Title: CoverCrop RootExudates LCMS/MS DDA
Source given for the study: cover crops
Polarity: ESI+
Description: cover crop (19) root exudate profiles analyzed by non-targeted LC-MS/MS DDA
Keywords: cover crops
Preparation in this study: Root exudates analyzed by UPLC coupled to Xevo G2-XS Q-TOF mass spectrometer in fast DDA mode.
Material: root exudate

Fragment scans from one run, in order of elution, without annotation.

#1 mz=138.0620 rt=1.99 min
67.0508, 4; 77.0390, 16; 77.0482, 4; 78.0335, 4; 79.0456, 5; 79.0568, 5; 80.0500, 20; 81.0664, 3; 91.0513, 3; 91.0569, 10; 91.0619, 6; 93.0583, 4; 93.0656, 4; 93.0718, 7; 94.0652, 100; 95.0736, 77; 96.0788, 5; 96.0839, 18; 104.0490, 4; 106.0647, 4; 108.0787, 14; 108.0862, 20; 109.0882, 6; 110.0953, 23; 120.0795, 5; 122.0617, 11; 123.0668, 11; 136.0786, 9

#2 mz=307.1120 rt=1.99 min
72.0812, 10; 95.0504, 17; 119.0485, 21; 126.0695, 11; 132.0477, 12; 136.0722, 8; 144.0408, 10; 144.0507, 19; 144.0907, 9; 145.0740, 12; 146.0585, 15; 146.0669, 8; 148.0753, 13; 163.0518, 11; 163.0806, 9; 180.1140, 16; 186.0603, 9; 187.7757, 9; 188.0812, 100; 188.0925, 69; 189.0784, 11; 189.0914, 48; 189.1021, 18; 206.0919, 11; 206.1010, 22; 207.0609, 28; 207.0736, 9; 271.1533, 8

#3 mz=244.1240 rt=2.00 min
55.0520, 4; 69.0319, 7; 72.0439, 3; 81.0330, 3; 83.0857, 19; 84.0438, 6; 85.0295, 7; 96.0449, 65; 97.0283, 100; 98.0603, 6; 98.0982, 4; 100.0447, 2; 100.1124, 5; 108.0431, 3; 112.1126, 11; 114.0917, 8; 115.0389, 24; 115.0495, 4; 126.0580, 9; 127.0397, 24; 144.0658, 61; 145.0504, 4; 145.0651, 3; 162.0768, 14; 178.1196, 3; 178.1278, 4; 226.1441, 25; 227.1488, 3

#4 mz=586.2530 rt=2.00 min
85.0300, 2; 163.0666, 2; 226.1470, 5; 244.1560, 100; 245.1575, 9; 255.0610, 3; 262.1653, 10; 388.1969, 5; 401.2290, 2; 406.1935, 3; 406.2083, 10; 550.2542, 5; 568.2603, 99; 569.2551, 10; 569.2750, 16

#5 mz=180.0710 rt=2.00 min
69.0138, 16; 77.0367, 11; 79.0581, 16; 91.0549, 33; 92.0536, 12; 106.0631, 23; 106.0679, 29; 106.0792, 10; 107.0707, 14; 107.0763, 14; 108.0792, 11; 118.0648, 18; 120.0755, 11; 120.0871, 21; 123.0867, 10; 134.0932, 100; 134.1012, 86; 135.0899, 21; 135.1003, 11; 136.0784, 11; 136.0949, 10; 139.0547, 14; 153.0623, 10; 162.0354, 12; 163.0898, 16; 163.1208, 10; 164.0752, 23; 165.0805, 15

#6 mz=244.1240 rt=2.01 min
55.0544, 4; 69.0330, 14; 69.0404, 4; 80.0501, 3; 81.0363, 4; 83.0857, 22; 84.0452, 10; 85.0284, 8; 96.0451, 72; 97.0281, 100; 98.0340, 6; 98.0613, 6; 98.0957, 4; 100.0412, 3; 100.1110, 4; 100.1196, 3; 108.0464, 4; 110.0992, 4; 112.1124, 15; 114.0925, 11; 115.0392, 26; 126.0558, 13; 127.0389, 19; 144.0671, 59; 145.0497, 4; 162.0773, 14; 178.1218, 4; 226.1448, 27

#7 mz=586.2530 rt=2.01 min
112.1131, 2; 145.0460, 2; 226.1411, 6; 244.1558, 100; 245.1591, 15; 262.1705, 9; 263.1716, 5; 348.7254, 3; 388.1978, 4; 406.1977, 6; 406.2137, 13; 406.2321, 4; 532.2355, 2; 550.2526, 5; 550.2710, 3; 568.2546, 69; 568.2744, 53; 569.2662, 44

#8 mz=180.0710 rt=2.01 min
79.0538, 12; 80.0504, 8; 91.0544, 77; 92.0597, 8; 103.0545, 10; 106.0622, 21; 106.0718, 7; 107.0608, 12; 107.0762, 9; 108.0812, 8; 115.0517, 16; 120.0885, 32; 121.0849, 18; 121.0949, 36; 122.0877, 15; 134.0970, 100; 134.1057, 37; 135.0858, 10; 135.0946, 25; 135.1006, 12; 137.1105, 9; 138.0914, 8; 145.0078, 8; 153.0656, 11; 162.0918, 15; 164.0695, 12; 165.0708, 9; 167.0777, 8

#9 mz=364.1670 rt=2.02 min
132.0654, 11; 196.1332, 4; 214.1228, 2; 214.1447, 100; 215.1527, 6; 232.1537, 20; 346.1847, 18; 346.2069, 5; 347.1890, 5

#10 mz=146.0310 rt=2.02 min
77.0413, 24; 79.0518, 8; 79.0577, 9; 82.0313, 7; 84.0814, 5; 89.0429, 7; 90.0491, 5; 91.0553, 100; 101.0375, 25; 101.0483, 22; 102.0365, 7; 103.0498, 5; 106.0636, 8; 107.0485, 58; 115.0521, 6; 115.0593, 7; 117.0560, 16; 117.0658, 14; 118.0653, 25; 119.0618, 11; 128.0515, 100; 130.0688, 7; 130.0758, 9; 131.0481, 18; 131.0588, 7; 131.0668, 14; 132.0534, 17; 144.0872, 10

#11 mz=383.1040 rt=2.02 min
83.0724, 7; 110.0663, 6; 112.1032, 5; 122.0734, 5; 122.0796, 6; 123.0782, 5; 136.0618, 43; 147.0779, 5; 152.0470, 5; 152.0519, 11; 162.0853, 5; 184.0707, 5; 188.0645, 5; 192.0543, 5; 193.0527, 5; 198.0827, 7; 205.0812, 5; 205.0919, 7; 207.1787, 5; 214.1401, 7; 230.0120, 6; 233.1675, 6; 234.0628, 40; 240.1756, 5; 251.0909, 100; 292.1757, 6; 305.2094, 5; 323.1718, 5

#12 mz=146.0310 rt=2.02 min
65.0358, 5; 68.9822, 3; 77.0387, 13; 91.0533, 73; 101.0396, 12; 101.0471, 11; 103.0528, 8; 103.0599, 6; 104.0520, 5; 104.0607, 4; 105.0313, 4; 106.0662, 3; 107.0508, 39; 110.0624, 3; 115.0627, 4; 117.0573, 23; 117.0692, 9; 118.0590, 10; 118.0652, 6; 127.0522, 10; 128.0509, 100; 129.0489, 7; 129.0701, 4; 130.0760, 5; 131.0487, 21; 131.0587, 7; 131.0742, 18; 132.0599, 27

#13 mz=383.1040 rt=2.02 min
83.0504, 10; 109.0767, 8; 114.0588, 8; 116.0498, 9; 136.0615, 41; 152.0423, 12; 152.0522, 11; 180.0730, 12; 184.0703, 9; 188.0541, 8; 188.0665, 16; 192.0562, 12; 193.0547, 7; 205.0793, 11; 205.0876, 8; 227.1692, 11; 234.0715, 94; 244.1665, 12; 245.1367, 8; 250.9277, 8; 251.0866, 100; 252.0939, 11; 255.1063, 7; 263.0354, 9; 267.0223, 9; 295.1223, 8; 325.1192, 8; 365.1444, 8

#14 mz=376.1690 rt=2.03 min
96.0615, 6; 113.0783, 7; 126.1314, 8; 156.1006, 5; 162.0766, 9; 166.1295, 7; 167.0826, 8; 167.0977, 6; 176.0708, 5; 176.1034, 5; 177.0934, 6; 188.1085, 12; 201.0630, 10; 201.1276, 11; 204.1119, 6; 206.1154, 9; 206.1260, 10; 215.1511, 6; 216.1472, 9; 217.0728, 12; 224.1746, 6; 226.1479, 9; 227.1453, 6; 244.1590, 100; 245.1579, 5; 288.0977, 5; 358.1982, 5; 359.1968, 5

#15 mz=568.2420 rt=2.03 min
145.0535, 17; 152.0577, 8; 178.1179, 15; 226.1441, 22; 226.1522, 6; 232.0700, 6; 241.0995, 7; 244.1539, 100; 245.1538, 13; 245.1699, 16; 246.1484, 5; 253.0724, 6; 260.1064, 6; 290.1568, 9; 298.2091, 5; 317.2378, 7; 332.0552, 5; 350.1885, 7; 353.1384, 8; 364.8613, 6; 388.2070, 9; 392.3004, 9; 406.2109, 12; 406.2321, 7; 418.1422, 7; 422.0971, 9; 437.2630, 11; 523.2152, 6

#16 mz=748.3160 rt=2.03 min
97.0245, 4; 226.1492, 6; 242.9904, 5; 244.1582, 6; 262.1535, 4; 262.1736, 5; 263.1659, 7; 281.1472, 4; 370.1929, 5; 376.1261, 3; 398.8154, 4; 406.1971, 5; 406.2190, 4; 407.2176, 7; 418.2043, 3; 424.2092, 7; 426.0844, 4; 432.8339, 10; 438.1993, 3; 484.2506, 5; 557.2212, 7; 593.2316, 3; 688.1804, 3; 689.1553, 3; 712.3048, 3; 714.2415, 5; 730.3121, 100; 731.3231, 42

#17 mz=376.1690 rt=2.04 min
113.0678, 11; 118.0621, 14; 123.0869, 11; 144.0648, 24; 148.0710, 10; 157.1065, 9; 164.0835, 11; 173.1173, 11; 177.0970, 11; 179.1223, 10; 184.0327, 9; 188.1131, 12; 198.1420, 10; 201.1218, 13; 206.1204, 15; 207.1562, 20; 213.1172, 11; 214.1415, 17; 215.1364, 17; 224.1758, 12; 226.1436, 27; 226.1530, 14; 244.1541, 100; 244.1705, 25; 245.1666, 21; 261.1138, 10; 304.1741, 10; 358.2520, 11

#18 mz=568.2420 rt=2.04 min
116.0720, 8; 145.0553, 5; 177.0991, 8; 178.1232, 9; 185.9675, 13; 208.1332, 5; 210.1014, 7; 224.1087, 7; 236.1113, 5; 244.1571, 100; 244.1677, 19; 251.1503, 5; 273.0700, 9; 287.1087, 5; 305.7044, 5; 309.0528, 4; 313.1211, 4; 343.0421, 5; 362.1469, 6; 393.1928, 5; 398.1819, 5; 406.2137, 13; 440.0570, 5; 445.1121, 10; 471.1960, 5; 526.1878, 5; 550.2497, 18; 568.2437, 21

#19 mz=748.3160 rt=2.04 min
145.0526, 3; 163.0620, 4; 213.0933, 3; 215.1513, 4; 224.0717, 7; 232.1558, 4; 244.1518, 9; 244.1638, 19; 245.1593, 5; 254.1479, 4; 262.1623, 7; 262.1722, 5; 370.1923, 8; 371.1509, 3; 371.2045, 5; 405.1236, 3; 406.1971, 9; 406.2107, 7; 425.1852, 9; 426.1068, 4; 441.1674, 4; 549.3479, 8; 568.2735, 6; 573.2643, 3; 598.2075, 4; 730.3121, 100; 730.3432, 30; 731.3232, 57

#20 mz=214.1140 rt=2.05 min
55.0547, 19; 72.0449, 68; 79.0561, 3; 83.0860, 58; 84.0425, 3; 85.0282, 100; 86.0316, 3; 86.0597, 7; 96.0437, 4; 98.0964, 6; 106.0676, 2; 110.0979, 8; 112.1141, 3; 114.0553, 77; 115.0391, 3; 115.0579, 4; 124.1117, 2; 132.0655, 77; 133.0689, 3

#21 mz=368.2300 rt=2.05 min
112.1123, 11; 114.0885, 9; 126.0997, 16; 126.1191, 7; 128.0811, 15; 129.1204, 11; 136.0792, 9; 152.0452, 10; 158.0877, 9; 177.1024, 10; 206.0756, 13; 223.1248, 8; 238.1438, 62; 239.0554, 9; 239.1493, 29; 266.1834, 16; 267.1604, 10; 267.1733, 14; 280.1985, 8; 294.1959, 8; 296.1747, 9; 296.1971, 100; 296.2100, 35; 297.1828, 36; 297.2053, 19; 308.1766, 14; 325.2243, 14; 339.2477, 8

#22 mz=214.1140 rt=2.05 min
55.0547, 18; 60.0446, 2; 69.0345, 3; 72.0449, 55; 83.0861, 53; 84.0436, 3; 85.0289, 100; 86.0596, 5; 96.0446, 4; 98.0986, 7; 102.0569, 3; 110.0951, 3; 114.0550, 76; 115.0421, 4; 115.0577, 2; 124.1127, 3; 132.0658, 70; 133.0693, 2; 196.1315, 3

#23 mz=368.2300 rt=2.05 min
98.1004, 4; 121.0428, 4; 126.0902, 6; 130.0520, 6; 141.0647, 4; 145.0622, 6; 160.0755, 6; 163.0602, 7; 169.0619, 7; 169.1405, 4; 170.0547, 5; 192.1108, 9; 225.1487, 7; 225.1671, 10; 229.0729, 4; 238.1376, 13; 238.1481, 21; 238.1593, 9; 239.1433, 4; 250.0908, 4; 267.1623, 4; 267.1726, 5; 296.1988, 100; 297.1788, 9; 297.1999, 23; 297.2116, 7; 334.2477, 8; 352.1884, 6

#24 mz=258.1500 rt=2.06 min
69.0692, 10; 70.0607, 6; 74.0262, 5; 79.0573, 5; 81.0719, 6; 82.0643, 7; 95.0554, 6; 96.0773, 9; 96.0835, 23; 97.0643, 6; 100.0772, 11; 110.0622, 11; 111.0453, 13; 112.1141, 16; 114.0675, 14; 114.0923, 100; 114.1277, 6; 128.0546, 6; 128.0687, 9; 139.0860, 6; 140.0738, 8; 152.0833, 5; 154.0692, 6; 158.0604, 9; 160.0726, 9; 200.1315, 5; 206.1192, 8; 224.1313, 8

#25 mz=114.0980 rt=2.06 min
55.0526, 26; 57.0309, 12; 65.0367, 11; 68.0525, 27; 85.0035, 15; 86.0118, 11; 89.0403, 100; 89.0477, 19

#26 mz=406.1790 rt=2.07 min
112.1143, 3; 127.0386, 4; 144.0664, 2; 178.1214, 2; 226.1382, 3; 226.1487, 8; 244.1548, 100; 245.1590, 12

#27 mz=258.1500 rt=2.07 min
69.0638, 5; 72.0819, 5; 83.0894, 6; 95.0516, 6; 95.0695, 11; 96.0459, 4; 96.0805, 19; 96.0873, 14; 97.0296, 7; 97.0634, 4; 100.0746, 13; 103.0550, 4; 108.0663, 5; 111.0470, 6; 112.0871, 5; 112.1164, 15; 114.0703, 5; 114.0932, 100; 138.0638, 7; 140.0741, 4; 151.0122, 8; 152.1003, 5; 158.0825, 5; 160.0723, 13; 176.1069, 7; 178.1271, 15; 185.1296, 5; 206.1171, 23

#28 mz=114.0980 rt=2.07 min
59.9957, 17; 61.0131, 23; 63.0229, 17; 73.0105, 19; 75.0286, 17; 80.0499, 26; 89.0311, 16; 89.0401, 100

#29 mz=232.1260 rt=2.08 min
55.0542, 4; 72.0445, 22; 83.0859, 16; 85.0286, 34; 114.0550, 33; 132.0657, 56; 214.1441, 100; 215.1472, 10

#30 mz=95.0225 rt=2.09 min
50.0137, 5; 51.0208, 13; 51.0252, 5; 66.0338, 5; 77.0389, 100; 78.0424, 5

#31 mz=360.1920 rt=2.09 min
84.0432, 14; 86.0795, 33; 90.0694, 19; 108.0579, 36; 111.0823, 18; 112.1127, 59; 114.1058, 19; 116.0720, 16; 130.0543, 22; 147.0783, 49; 153.1247, 14; 157.0739, 34; 160.0735, 26; 167.1062, 20; 170.0739, 15; 182.1303, 18; 185.1537, 16; 195.0640, 16; 206.1290, 82; 206.1446, 15; 207.1393, 28; 224.0683, 100; 225.0783, 25; 241.1663, 47; 242.1518, 19; 259.1776, 27; 260.1501, 18; 260.1628, 28

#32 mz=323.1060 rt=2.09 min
70.0670, 13; 86.0327, 28; 112.0526, 13; 112.0835, 22; 112.0916, 25; 116.0717, 91; 123.0457, 21; 130.0990, 48; 132.0727, 14; 141.0736, 13; 143.0692, 13; 146.0516, 21; 149.0244, 38; 149.0307, 23; 157.1129, 15; 158.0931, 38; 158.0990, 14; 174.0536, 22; 175.1189, 100; 175.1283, 18; 176.0166, 13; 176.0817, 17; 191.1001, 31; 200.0775, 25; 242.1223, 21; 251.1413, 41; 260.1097, 17; 278.1780, 19

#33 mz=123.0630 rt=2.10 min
68.0501, 5; 77.0385, 50; 77.0455, 15; 79.0506, 10; 79.0592, 31; 80.0496, 17; 80.0577, 8; 81.0445, 68; 81.0539, 13; 82.0484, 5; 91.0553, 5; 93.0452, 6; 94.0662, 10; 95.0585, 100; 95.0646, 85; 96.0781, 6; 105.0380, 14; 106.0627, 5; 107.0685, 10; 108.0709, 14

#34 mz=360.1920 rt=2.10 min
108.0581, 20; 112.1144, 23; 113.1162, 19; 116.0763, 20; 121.1049, 21; 124.0928, 35; 133.0684, 32; 135.0781, 29; 147.0773, 36; 153.1295, 27; 160.0719, 33; 166.1265, 41; 166.1374, 20; 175.1193, 20; 177.0947, 19; 184.1427, 24; 206.1240, 40; 206.1315, 100; 207.1334, 23; 223.1591, 26; 224.0705, 35; 241.1651, 70; 241.1796, 32; 242.1463, 37; 242.1593, 22; 260.1619, 41; 261.1081, 31; 343.2166, 19

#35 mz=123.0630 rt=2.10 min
51.0224, 5; 55.0385, 5; 67.0351, 4; 77.0403, 62; 78.0424, 4; 79.0528, 17; 79.0578, 15; 80.0483, 6; 81.0388, 8; 81.0454, 61; 81.0530, 8; 91.0447, 13; 94.0339, 6; 94.0639, 4; 95.0206, 6; 95.0604, 100; 95.0668, 51; 97.0280, 5; 106.0297, 5; 108.0696, 4

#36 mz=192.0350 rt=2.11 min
77.0382, 15; 91.0547, 100; 94.0642, 5; 104.0502, 39; 104.0579, 7; 105.0342, 37; 105.0664, 2; 118.0648, 25; 119.0732, 2; 144.0911, 3; 146.0639, 6; 146.1004, 2; 149.0233, 5

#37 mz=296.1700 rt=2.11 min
81.0549, 18; 81.0753, 17; 98.0591, 16; 110.0664, 20; 112.1092, 17; 112.1176, 46; 120.0572, 16; 121.0937, 17; 122.0974, 27; 134.0980, 21; 143.0919, 27; 144.0723, 22; 150.0627, 28; 151.1243, 16; 153.0777, 24; 154.0887, 25; 167.0851, 26; 178.0963, 18; 194.1497, 16; 198.0819, 27; 207.1477, 50; 208.1308, 30; 210.1539, 15; 224.1306, 18; 225.1593, 100; 238.1113, 17; 267.1781, 38; 278.1163, 36

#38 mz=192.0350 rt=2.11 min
65.0371, 3; 77.0377, 17; 77.0467, 3; 91.0540, 100; 92.0563, 6; 92.0603, 2; 94.0659, 2; 95.0643, 2; 104.0521, 69; 105.0343, 36; 105.0544, 4; 106.0385, 3; 112.0496, 2; 118.0663, 28; 119.0738, 2; 120.0806, 3; 121.0322, 4; 122.0929, 4; 132.0744, 3; 132.0929, 2; 136.0786, 5; 146.0595, 8; 147.0767, 4; 147.1083, 7; 149.0210, 4; 151.0449, 3; 160.0345, 2

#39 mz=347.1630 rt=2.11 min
86.0975, 11; 87.0634, 20; 97.0361, 11; 108.0441, 20; 112.1134, 18; 112.1214, 42; 120.0735, 16; 130.0510, 28; 135.0811, 19; 140.1092, 11; 149.0761, 12; 152.1238, 14; 160.0746, 29; 160.0945, 11; 172.0777, 12; 174.0574, 15; 189.1111, 11; 192.1080, 19; 210.1578, 12; 214.1506, 24; 215.1469, 27; 228.1356, 95; 235.1265, 12; 246.1456, 100; 329.1692, 15; 329.1926, 30; 331.0999, 11; 331.1690, 11

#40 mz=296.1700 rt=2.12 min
110.1006, 33; 112.1092, 19; 113.1146, 20; 114.0907, 30; 120.0889, 15; 125.0692, 22; 127.0900, 17; 133.0669, 15; 146.0712, 29; 149.0760, 24; 153.0662, 24; 158.0874, 15; 162.0387, 28; 178.1104, 24; 179.0893, 18; 180.0936, 18; 188.1155, 30; 193.0845, 27; 207.1452, 44; 207.1560, 49; 219.0812, 24; 224.1327, 18; 225.1639, 100; 267.1709, 24; 267.1899, 87; 268.1882, 26; 278.1104, 17; 279.1234, 18

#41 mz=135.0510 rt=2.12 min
77.0370, 23; 77.0423, 23; 78.0393, 2; 79.0553, 8; 91.0518, 15; 91.0579, 16; 92.0641, 2; 95.0512, 3; 106.0661, 4; 107.0504, 100; 108.0480, 2; 108.0557, 2; 115.0586, 3; 119.0326, 2; 120.0546, 3; 120.0625, 3; 120.0756, 2

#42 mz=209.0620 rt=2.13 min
77.0356, 19; 77.0438, 18; 91.0545, 9; 103.0594, 9; 105.0345, 100; 105.0437, 14; 105.0758, 12; 107.0493, 9; 107.0592, 9; 108.0800, 12; 118.0649, 19; 120.0824, 11; 121.0327, 14; 121.0430, 26; 121.0731, 9; 121.0878, 29; 125.0742, 17; 136.1222, 12; 146.0604, 13; 146.1027, 31; 163.0924, 10; 164.1082, 67; 164.1178, 34; 174.0962, 19; 191.0861, 10; 191.1258, 12; 192.0658, 9; 192.1012, 11

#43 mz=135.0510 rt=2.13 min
65.0412, 4; 67.0273, 2; 77.0376, 45; 77.0431, 28; 78.0438, 6; 79.0549, 12; 80.0499, 2; 89.0445, 3; 91.0527, 18; 91.0600, 19; 93.0556, 3; 95.0505, 3; 103.0532, 4; 106.0640, 5; 107.0502, 100; 108.0532, 7; 108.0587, 3; 115.0513, 4; 115.0578, 13; 118.0681, 4; 119.0431, 3; 119.0526, 4; 120.0537, 3; 120.0624, 5; 120.0837, 4; 135.0549, 5

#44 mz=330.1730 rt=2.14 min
83.0866, 17; 101.0716, 12; 112.1125, 100; 113.1224, 17; 114.0926, 21; 115.1020, 15; 116.0682, 35; 126.0574, 14; 128.0330, 12; 133.0611, 42; 136.0608, 19; 136.0667, 12; 145.0644, 30; 170.0891, 18; 171.0620, 14; 172.0644, 31; 175.1244, 10; 177.0999, 13; 183.0665, 10; 184.1346, 26; 198.1506, 83; 199.1508, 10; 215.1829, 14; 231.0965, 26; 271.1731, 11; 281.1613, 12; 313.1693, 30; 313.1830, 18

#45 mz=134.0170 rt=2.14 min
51.9430, 7; 77.0347, 30; 77.0403, 43; 79.0603, 4; 80.0509, 11; 89.0368, 5; 91.0576, 34; 92.0458, 4; 93.0583, 16; 95.0446, 5; 103.0534, 5; 103.0600, 5; 105.0502, 4; 106.0639, 21; 106.0699, 35; 107.0497, 100; 107.0702, 6; 115.0605, 5; 116.0454, 13; 116.0545, 15; 116.1236, 6; 117.0551, 21; 118.0623, 6; 118.0666, 16; 119.0467, 5; 120.0447, 4; 132.0827, 9; 132.0898, 8

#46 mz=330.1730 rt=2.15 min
83.0920, 10; 102.0570, 7; 111.0421, 8; 112.1119, 100; 114.0918, 5; 116.0694, 7; 116.0752, 12; 117.0664, 7; 118.0479, 8; 128.0402, 6; 133.0590, 25; 133.0688, 20; 136.0588, 9; 136.0668, 12; 137.1008, 5; 141.0660, 6; 142.0842, 6; 144.1169, 5; 145.0604, 18; 159.1005, 6; 172.0590, 10; 172.0822, 7; 184.1364, 11; 196.1483, 6; 198.1494, 41; 198.1605, 6; 230.9801, 7; 231.0990, 10

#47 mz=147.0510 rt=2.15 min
77.0376, 49; 79.0555, 29; 91.0556, 88; 93.0663, 12; 94.0434, 26; 102.0319, 11; 106.0671, 19; 107.0385, 16; 107.0480, 100; 107.0543, 88; 108.0573, 16; 108.0670, 16; 115.0500, 12; 115.0602, 17; 117.0662, 15; 119.0394, 51; 119.0884, 27; 120.0803, 13; 128.0584, 24; 128.0670, 14; 129.0726, 13; 131.0490, 44; 131.0727, 11; 132.0552, 41; 132.0629, 48; 132.0720, 12; 132.0810, 13; 133.0550, 14

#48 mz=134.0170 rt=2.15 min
67.0407, 4; 77.0355, 12; 77.0430, 60; 78.0376, 9; 79.0508, 10; 79.0558, 18; 80.0530, 4; 89.0442, 23; 91.0553, 14; 91.0612, 22; 92.0641, 7; 93.0257, 4; 95.0455, 9; 104.0481, 4; 106.0482, 6; 106.0570, 17; 106.0658, 22; 106.0727, 6; 107.0482, 100; 107.0732, 7; 116.0487, 58; 117.0555, 17; 117.0634, 4; 118.0646, 13; 119.0555, 4; 119.0745, 4; 132.0868, 13

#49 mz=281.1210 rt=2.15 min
60.0809, 4; 105.0703, 4; 107.0494, 12; 116.0504, 2; 133.0645, 13; 134.0602, 97; 135.0636, 7; 147.0443, 6; 148.0756, 10; 176.0704, 16; 235.1445, 100; 236.1477, 13

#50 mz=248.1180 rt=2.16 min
83.0846, 24; 84.0483, 15; 102.0559, 17; 102.0641, 12; 103.0406, 100; 104.0460, 10; 112.1158, 18; 114.1170, 13; 117.0640, 15; 120.9615, 11; 122.0960, 12; 122.1024, 11; 123.0566, 25; 123.0781, 18; 123.1049, 11; 124.1163, 11; 125.0792, 19; 130.0512, 17; 141.1077, 11; 146.0631, 12; 148.0598, 27; 150.0986, 10; 151.1358, 16; 186.1130, 13; 190.1405, 23; 212.1302, 13; 230.1424, 73; 248.1202, 11

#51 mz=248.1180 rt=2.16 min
81.0714, 13; 83.0899, 13; 85.0252, 14; 85.0404, 21; 87.0500, 18; 94.0653, 23; 102.0566, 27; 103.0380, 53; 103.0464, 54; 113.1207, 12; 114.0224, 17; 118.0647, 20; 122.0984, 19; 123.0544, 23; 123.0901, 28; 124.1215, 14; 132.0776, 13; 135.0632, 12; 137.0550, 12; 138.1019, 13; 146.0553, 16; 148.0626, 38; 148.1126, 23; 167.0714, 13; 205.1373, 18; 220.0789, 18; 230.1395, 100; 231.1475, 17
